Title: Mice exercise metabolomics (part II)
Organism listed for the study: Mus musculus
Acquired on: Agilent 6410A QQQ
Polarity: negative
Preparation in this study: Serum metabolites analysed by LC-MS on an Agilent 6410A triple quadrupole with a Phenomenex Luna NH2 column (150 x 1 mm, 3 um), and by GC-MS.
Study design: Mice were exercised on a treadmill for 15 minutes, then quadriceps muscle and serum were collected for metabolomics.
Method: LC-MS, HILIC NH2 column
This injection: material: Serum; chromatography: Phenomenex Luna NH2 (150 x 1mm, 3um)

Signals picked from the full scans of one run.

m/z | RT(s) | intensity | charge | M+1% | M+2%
288.911 | 1175 | 4.8e3 | - | - | -
980.016 | 1176 | 5.2e4 | 1 | 22 | -
955.972 | 1176 | 2.0e4 | - | - | -
172.960 | 1176 | 1.1e4 | - | - | -
957.970 | 1176 | 6.7e3 | - | - | -
805.987 | 1177 | 7.3e3 | - | - | -
208.943 | 1180 | 1.3e4 | - | - | -
172.965 | 1180 | 1.1e4 | - | - | -
191.028 | 1180 | 6.4e3 | - | - | -
154.954 | 1181 | 5.4e3 | - | - | -
978.978 | 1185 | 7.1e3 | - | - | -
172.960 | 1198 | 1.2e4 | - | - | -
208.937 | 1210 | 1.4e4 | - | - | -
286.914 | 1210 | 1.2e4 | - | - | -
175.045 | 1220 | 7.7e3 | - | - | -
210.934 | 1222 | 6.6e3 | - | - | -
208.936 | 1237 | 1.4e4 | - | - | -
232.927 | 1242 | 2.1e4 | - | - | -
207.072 | 1243 | 4.2e3 | - | - | -
210.933 | 1250 | 6.6e3 | - | - | -
175.045 | 1253 | 7.2e3 | - | - | -
172.960 | 1255 | 1.4e4 | - | - | -
288.912 | 1255 | 6.3e3 | - | - | -
208.938 | 1256 | 1.4e4 | - | - | -
258.924 | 1257 | 4.4e3 | - | - | -
154.949 | 1261 | 6.9e3 | - | - | -
286.914 | 1266 | 1.2e4 | - | - | -
208.937 | 1274 | 1.4e4 | - | - | -
286.915 | 1275 | 1.3e4 | - | - | -
232.928 | 1283 | 2.1e4 | - | - | -
232.927 | 1288 | 2.1e4 | - | - | -
175.046 | 1300 | 7.9e3 | - | - | -
154.949 | 1305 | 7.8e3 | - | - | -
175.048 | 1311 | 6.9e3 | - | - | -
288.917 | 1314 | 5.5e3 | - | - | -
336.900 | 1314 | 4.9e3 | - | - | -
258.924 | 1319 | 5.5e3 | - | - | -
232.932 | 1321 | 1.8e4 | - | - | -
258.929 | 1321 | 5.0e3 | - | - | -
172.965 | 1323 | 1.6e4 | - | - | -
